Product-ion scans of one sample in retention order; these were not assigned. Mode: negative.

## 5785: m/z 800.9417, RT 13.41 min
m/z  RelativeIntensity
620.6015  1.00
621.6045  0.75
89.0240  0.37
113.0241  0.32
638.6111  0.32
283.2648  0.31
119.0346  0.31
101.0240  0.30
622.6077  0.25
179.0560  0.23
143.0347  0.21
639.6147  0.17
477.3449  0.17
355.3224  0.14
161.0452  0.11
309.3170  0.11
131.0347  0.09
282.2805  0.08
620.7034  0.05
640.6177  0.05
149.0451  0.05
620.6715  0.05
800.9464  0.05
356.3255  0.04
284.2680  0.04
623.6108  0.04
620.7306  0.04
478.3484  0.03

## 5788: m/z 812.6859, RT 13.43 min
m/z  RelativeIntensity
632.6019  1.00
633.6047  0.78
650.6113  0.33
89.0240  0.33
634.6073  0.32
101.0240  0.28
119.0346  0.28
113.0241  0.27
369.3383  0.22
179.0558  0.21
143.0347  0.19
651.6153  0.18
394.3700  0.10
161.0453  0.09
131.0345  0.09
280.2648  0.08
632.6430  0.08
323.3325  0.07
632.7051  0.07
632.6732  0.06
370.3413  0.06
635.6107  0.05
652.6172  0.04
308.2602  0.04
149.0452  0.04
632.7606  0.04
633.7076  0.03
632.7353  0.03

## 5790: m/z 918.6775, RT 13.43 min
m/z  RelativeIntensity
918.6660  1.00
116.9276  0.01
800.6662  0.01
801.6679  0.01
827.6878  0.01

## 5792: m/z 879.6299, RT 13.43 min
m/z  RelativeIntensity
879.6207  1.00
822.6459  0.01
822.6880  0.01
539.2899  0.01

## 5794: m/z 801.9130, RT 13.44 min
m/z  RelativeIntensity
621.6045  1.00
620.6011  0.68
283.2646  0.34
622.6076  0.28
89.0239  0.22
101.0240  0.21
113.0241  0.20
639.6152  0.20
477.3444  0.19
119.0345  0.19
179.0559  0.14
143.0346  0.14
638.6115  0.12
284.2680  0.07
355.3225  0.07
161.0452  0.07
131.0346  0.06
309.3169  0.06
623.6098  0.05
282.2805  0.05
356.3255  0.05
478.3490  0.04
640.6190  0.04
801.9164  0.04
255.2329  0.03
310.3195  0.03
114.0276  0.02
71.0133  0.02

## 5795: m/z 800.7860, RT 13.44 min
m/z  RelativeIntensity
620.6012  1.00
621.6044  0.72
89.0239  0.30
113.0240  0.29
638.6114  0.28
101.0240  0.26
119.0345  0.25
622.6078  0.21
283.2648  0.20
179.0559  0.19
143.0347  0.16
639.6148  0.14
800.7829  0.14
355.3223  0.12
477.3442  0.11
161.0451  0.09
309.3165  0.09
131.0347  0.08
282.2802  0.07
149.0452  0.04
640.6180  0.04
623.6101  0.03
620.7032  0.03
356.3260  0.03
71.0133  0.03
620.7296  0.03
620.6708  0.03
620.6430  0.03

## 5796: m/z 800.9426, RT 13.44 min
m/z  RelativeIntensity
620.6011  1.00
621.6044  0.72
89.0239  0.30
638.6112  0.27
101.0240  0.27
113.0240  0.27
119.0347  0.25
622.6075  0.21
283.2647  0.20
179.0558  0.19
143.0346  0.16
639.6147  0.14
477.3449  0.12
355.3223  0.11
161.0452  0.09
131.0348  0.08
309.3165  0.08
282.2804  0.07
149.0451  0.04
356.3262  0.04
623.6110  0.03
640.6176  0.03
620.7033  0.03
800.9453  0.03
284.2680  0.03
620.6708  0.03
620.7293  0.03
620.6437  0.03

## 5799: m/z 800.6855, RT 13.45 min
m/z  RelativeIntensity
620.6010  1.00
621.6044  0.70
89.0238  0.27
101.0240  0.25
638.6113  0.24
119.0345  0.23
113.0239  0.23
283.2648  0.17
622.6072  0.17
179.0560  0.17
143.0346  0.16
639.6149  0.11
355.3222  0.10
477.3444  0.09
161.0453  0.08
309.3166  0.08
131.0346  0.07
282.2802  0.06
149.0451  0.04
356.3253  0.03
640.6180  0.03
623.6105  0.03
620.7030  0.02
71.0132  0.02
620.7292  0.02
380.3535  0.02
255.2334  0.02
125.0243  0.02

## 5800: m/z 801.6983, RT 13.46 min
m/z  RelativeIntensity
620.6009  1.00
621.6043  0.85
283.2647  0.26
101.0240  0.25
89.0239  0.24
113.0241  0.24
622.6075  0.22
119.0347  0.19
638.6113  0.19
639.6146  0.16
179.0557  0.15
143.0347  0.15
477.3437  0.14
355.3223  0.09
309.3170  0.08
161.0452  0.08
131.0345  0.07
282.2805  0.06
284.2680  0.05
640.6177  0.04
623.6092  0.04
356.3256  0.04
149.0455  0.03
478.3479  0.03
71.0131  0.03
255.2331  0.02
114.0275  0.02

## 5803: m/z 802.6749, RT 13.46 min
m/z  RelativeIntensity
802.6717  1.00
621.6040  0.51
283.2643  0.24
622.6073  0.21
477.3447  0.12
620.6003  0.10
639.6149  0.09
101.0241  0.08
89.0239  0.08
113.0240  0.08
119.0346  0.07
284.2682  0.05
143.0349  0.05
179.0559  0.05
623.6109  0.04
478.3480  0.04
640.6171  0.03
161.0452  0.03
131.0351  0.02
255.2328  0.02
309.3173  0.02
356.3258  0.02
355.3223  0.02
638.6109  0.02
310.3208  0.02
282.2803  0.01
114.0273  0.01
359.2948  0.01

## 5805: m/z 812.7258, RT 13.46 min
m/z  RelativeIntensity
632.6034  1.00
633.6055  0.76
650.6122  0.39
634.6082  0.38
89.0241  0.37
119.0348  0.32
101.0242  0.31
113.0242  0.31
369.3383  0.27
179.0559  0.24
143.0348  0.22
651.6150  0.22
632.6420  0.17
632.7575  0.13
394.3702  0.12
280.2650  0.12
161.0454  0.11
131.0346  0.11
323.3325  0.09
632.6725  0.09
632.7060  0.08
370.3421  0.08
635.6117  0.06
149.0454  0.06
308.2599  0.05
652.6193  0.05
633.7086  0.05
71.0134  0.05

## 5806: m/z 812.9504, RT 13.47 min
m/z  RelativeIntensity
632.6031  1.00
633.6053  0.79
634.6081  0.38
650.6119  0.37
89.0241  0.37
119.0347  0.32
113.0242  0.32
101.0241  0.29
369.3384  0.28
179.0561  0.23
143.0347  0.22
651.6155  0.21
812.9494  0.16
632.6432  0.13
394.3702  0.12
161.0455  0.11
632.7594  0.11
280.2649  0.11
131.0347  0.10
323.3327  0.10
632.6731  0.08
370.3416  0.08
632.7060  0.08
635.6111  0.06
652.6184  0.05
149.0453  0.05
308.2600  0.05
633.7083  0.05

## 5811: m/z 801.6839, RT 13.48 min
m/z  RelativeIntensity
620.6009  1.00
621.6045  0.80
101.0240  0.21
89.0240  0.21
113.0241  0.21
622.6076  0.21
283.2644  0.20
119.0348  0.18
638.6120  0.17
639.6158  0.14
179.0556  0.13
143.0346  0.13
477.3447  0.12
355.3223  0.09
161.0451  0.06
131.0347  0.06
309.3168  0.06
282.2801  0.06
623.6116  0.04
356.3260  0.03
284.2686  0.03
640.6165  0.03
149.0456  0.03
478.3470  0.03
114.0272  0.02
255.2327  0.02
71.0133  0.02
620.7281  0.02

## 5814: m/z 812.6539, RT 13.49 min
m/z  RelativeIntensity
632.6033  1.00
633.6055  0.76
650.6122  0.39
634.6080  0.37
89.0241  0.36
119.0348  0.34
113.0242  0.31
101.0241  0.30
369.3384  0.27
179.0560  0.24
143.0348  0.22
651.6155  0.21
632.6417  0.17
632.7577  0.13
394.3704  0.12
161.0453  0.12
280.2650  0.11
131.0348  0.10
323.3328  0.10
632.6725  0.09
632.7059  0.08
370.3422  0.07
149.0453  0.06
308.2601  0.06
635.6108  0.06
652.6181  0.05
633.7087  0.05
71.0134  0.05

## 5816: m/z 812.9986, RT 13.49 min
m/z  RelativeIntensity
632.6030  1.00
633.6053  0.80
634.6080  0.38
650.6117  0.36
89.0241  0.36
119.0347  0.32
113.0242  0.31
101.0242  0.30
369.3383  0.25
179.0561  0.24
143.0348  0.21
651.6149  0.21
394.3701  0.12
161.0454  0.11
632.6430  0.11
280.2651  0.10
323.3330  0.10
131.0347  0.10
632.7058  0.08
370.3418  0.08
632.6737  0.07
635.6111  0.07
632.7603  0.06
652.6181  0.05
308.2597  0.05
149.0453  0.05
633.7081  0.05
633.6457  0.04

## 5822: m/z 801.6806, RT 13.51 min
m/z  RelativeIntensity
801.6688  1.00
620.6006  0.41
621.6043  0.30
101.0239  0.09
622.6075  0.09
113.0240  0.08
89.0239  0.08
283.2642  0.08
119.0346  0.07
638.6112  0.07
179.0557  0.06
143.0348  0.05
639.6144  0.05
477.3453  0.05
355.3225  0.03
161.0453  0.03
309.3159  0.03
282.2804  0.02
131.0346  0.02
640.6201  0.02
284.2671  0.01
623.6107  0.01
149.0450  0.01
478.3466  0.01
356.3255  0.01
310.3184  0.01
255.2336  0.01
380.3542  0.01

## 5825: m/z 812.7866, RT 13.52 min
m/z  RelativeIntensity
632.6029  1.00
633.6049  0.78
650.6119  0.38
634.6081  0.36
89.0240  0.36
119.0347  0.32
113.0242  0.31
101.0241  0.29
812.7819  0.26
369.3386  0.23
179.0561  0.22
143.0347  0.20
651.6149  0.20
394.3697  0.11
632.6435  0.10
161.0454  0.10
280.2649  0.10
131.0347  0.09
323.3323  0.09
632.7059  0.08
632.6736  0.07
370.3417  0.07
635.6123  0.07
632.7604  0.07
149.0453  0.05
652.6190  0.05
308.2605  0.05
633.7077  0.04

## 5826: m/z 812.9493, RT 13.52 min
m/z  RelativeIntensity
632.6024  1.00
633.6050  0.79
634.6079  0.35
89.0240  0.34
650.6117  0.34
119.0346  0.30
113.0242  0.29
101.0241  0.28
369.3384  0.24
179.0559  0.22
651.6149  0.20
143.0347  0.19
161.0454  0.10
131.0347  0.10
394.3699  0.10
280.2651  0.10
323.3326  0.08
632.6432  0.08
632.7057  0.07
370.3416  0.07
635.6113  0.07
632.6736  0.06
812.9498  0.05
652.6184  0.05
632.7607  0.05
149.0453  0.05
308.2599  0.04
633.7081  0.04

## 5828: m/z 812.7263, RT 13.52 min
m/z  RelativeIntensity
632.6028  1.00
633.6053  0.78
634.6085  0.37
650.6121  0.35
89.0241  0.34
119.0347  0.31
113.0242  0.31
101.0242  0.29
369.3384  0.23
179.0560  0.22
143.0347  0.20
651.6150  0.19
394.3703  0.11
161.0455  0.10
280.2653  0.10
632.6432  0.10
131.0346  0.10
323.3327  0.10
632.7057  0.07
632.6734  0.07
635.6119  0.07
370.3415  0.07
632.7603  0.06
149.0456  0.05
652.6184  0.05
308.2604  0.05
633.7085  0.04
71.0133  0.04

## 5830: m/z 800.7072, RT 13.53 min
m/z  RelativeIntensity
620.6007  1.00
621.6036  0.50
101.0240  0.17
638.6125  0.17
113.0240  0.17
89.0238  0.16
119.0346  0.14
179.0559  0.13
622.6066  0.12
143.0344  0.11
283.2644  0.11
355.3221  0.08
639.6157  0.07
477.3446  0.06
161.0455  0.06
309.3167  0.05
131.0345  0.05
282.2804  0.05
620.7563  0.04
356.3267  0.02
149.0450  0.02
125.0242  0.02
623.6098  0.02
640.6182  0.02
71.0131  0.02
619.5880  0.02
621.7408  0.02
284.2679  0.02

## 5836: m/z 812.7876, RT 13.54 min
m/z  RelativeIntensity
632.6016  1.00
633.6046  0.76
634.6093  0.35
89.0239  0.29
650.6120  0.28
113.0241  0.26
101.0241  0.26
119.0346  0.25
369.3384  0.20
179.0560  0.19
812.7830  0.18
143.0347  0.16
651.6150  0.14
161.0452  0.09
394.3700  0.08
635.6146  0.08
131.0346  0.07
280.2650  0.07
323.3325  0.07
632.7046  0.05
370.3415  0.05
632.6725  0.05
652.6214  0.05
632.7325  0.04
149.0455  0.04
308.2599  0.03
71.0133  0.03
632.7616  0.03

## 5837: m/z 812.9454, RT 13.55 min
m/z  RelativeIntensity
632.6017  1.00
633.6049  0.79
634.6097  0.38
89.0240  0.29
650.6119  0.26
113.0241  0.26
119.0346  0.25
101.0241  0.25
369.3382  0.18
179.0560  0.18
143.0348  0.16
651.6148  0.14
635.6155  0.09
161.0452  0.09
394.3700  0.08
131.0347  0.08
280.2650  0.07
323.3323  0.07
632.7045  0.05
632.6725  0.05
370.3417  0.05
652.6206  0.05
149.0452  0.04
632.7324  0.04
308.2602  0.03
812.9484  0.03
71.0134  0.03
632.7617  0.03

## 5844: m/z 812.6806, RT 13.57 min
m/z  RelativeIntensity
632.6012  1.00
633.6045  0.72
634.6133  0.52
89.0239  0.27
113.0240  0.23
119.0346  0.23
101.0239  0.22
650.6114  0.21
369.3382  0.17
635.6183  0.17
143.0346  0.16
179.0559  0.16
651.6152  0.10
161.0453  0.09
652.6248  0.08
131.0345  0.08
323.3328  0.06
280.2649  0.06
394.3703  0.06
370.3421  0.05
149.0454  0.04
632.7042  0.03
632.7307  0.03
632.6715  0.03
632.6440  0.03
636.6215  0.03
71.0134  0.03
653.6304  0.03

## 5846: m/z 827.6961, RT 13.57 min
m/z  RelativeIntensity
827.6855  1.00
646.6169  0.58
647.6201  0.54
648.6236  0.20
89.0239  0.13
113.0240  0.12
101.0241  0.11
119.0346  0.11
664.6269  0.10
665.6309  0.09
179.0558  0.08
383.3534  0.07
143.0345  0.07
161.0450  0.04
131.0347  0.04
649.6257  0.04
280.2644  0.04
666.6353  0.03
384.3573  0.03
408.3852  0.03
337.3479  0.03
149.0456  0.02
409.3884  0.02
308.2598  0.01
114.0272  0.01
338.3511  0.01

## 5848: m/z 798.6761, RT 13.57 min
m/z  RelativeIntensity
798.6754  1.00
620.5999  0.36
635.6188  0.17
621.6035  0.17
101.0239  0.15
113.0241  0.14
89.0240  0.11
119.0348  0.10
143.0346  0.09
179.0560  0.08
636.6229  0.07
618.5867  0.07
638.6118  0.07
161.0456  0.05
619.5892  0.04
355.3219  0.04
131.0344  0.03
634.6173  0.03
353.3435  0.02
639.6166  0.02
622.6056  0.02
114.0276  0.02
637.6250  0.02
309.3156  0.02
354.3452  0.02
282.2805  0.01
149.0449  0.01
620.7349  0.01

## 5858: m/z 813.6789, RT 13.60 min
m/z  RelativeIntensity
813.6685  1.00
634.6150  0.42
632.6005  0.30
633.6042  0.25
635.6195  0.17
101.0238  0.11
113.0240  0.11
89.0240  0.10
119.0344  0.08
143.0348  0.07
652.6254  0.06
369.3386  0.06
179.0561  0.05
636.6227  0.04
650.6120  0.04
651.6142  0.04
161.0449  0.03
653.6306  0.03
323.3322  0.03
131.0345  0.03
370.3412  0.02
394.3695  0.02
280.2645  0.02
149.0452  0.01
282.2807  0.01
71.0131  0.01
125.0243  0.01
102.0277  0.01

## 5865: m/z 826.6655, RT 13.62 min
m/z  RelativeIntensity
646.6194  1.00
647.6213  0.79
826.6664  0.51
648.6238  0.41
664.6279  0.41
89.0241  0.38
119.0348  0.34
113.0242  0.31
101.0242  0.30
383.3541  0.30
179.0560  0.28
665.6310  0.24
143.0348  0.23
646.6580  0.21
646.7755  0.16
408.3858  0.13
161.0453  0.12
280.2648  0.11
131.0347  0.11
337.3483  0.11
646.6889  0.10
384.3576  0.09
646.7227  0.08
649.6270  0.07
666.6342  0.06
647.7253  0.06
149.0452  0.05
308.2598  0.05

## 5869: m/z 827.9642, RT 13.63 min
m/z  RelativeIntensity
647.6209  1.00
646.6171  0.81
648.6235  0.58
89.0240  0.33
665.6304  0.30
119.0347  0.29
113.0241  0.27
101.0240  0.27
143.0347  0.19
179.0558  0.18
664.6277  0.17
383.3540  0.16
649.6264  0.12
384.3574  0.12
161.0454  0.10
280.2648  0.09
666.6347  0.09
408.3859  0.08
337.3484  0.08
131.0348  0.08
647.7253  0.06
827.9713  0.06
647.6928  0.05
409.3892  0.05
338.3518  0.05
149.0453  0.04
281.2683  0.04
308.2599  0.03

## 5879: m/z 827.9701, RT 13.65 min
m/z  RelativeIntensity
647.6210  1.00
646.6171  0.81
648.6237  0.57
89.0240  0.32
665.6312  0.29
101.0240  0.27
119.0346  0.27
113.0241  0.27
179.0560  0.18
143.0346  0.17
664.6272  0.17
383.3543  0.16
649.6269  0.12
384.3574  0.11
161.0453  0.09
666.6336  0.09
280.2650  0.08
131.0348  0.08
337.3481  0.07
408.3857  0.07
827.9714  0.06
647.7255  0.06
409.3893  0.05
647.6930  0.05
149.0448  0.04
647.7542  0.04
338.3522  0.04
308.2603  0.03

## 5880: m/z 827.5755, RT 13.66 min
m/z  RelativeIntensity
646.6183  1.00
647.6209  0.92
648.6240  0.52
89.0240  0.39
664.6275  0.36
119.0347  0.36
113.0242  0.34
101.0241  0.32
665.6306  0.29
383.3539  0.28
179.0559  0.26
143.0347  0.24
280.2651  0.13
408.3859  0.12
161.0454  0.12
384.3572  0.12
337.3482  0.11
131.0346  0.11
649.6264  0.10
646.6596  0.10
666.6347  0.08
646.7226  0.07
646.6897  0.07
647.6626  0.07
647.7253  0.07
149.0454  0.06
647.6929  0.06
646.7777  0.06

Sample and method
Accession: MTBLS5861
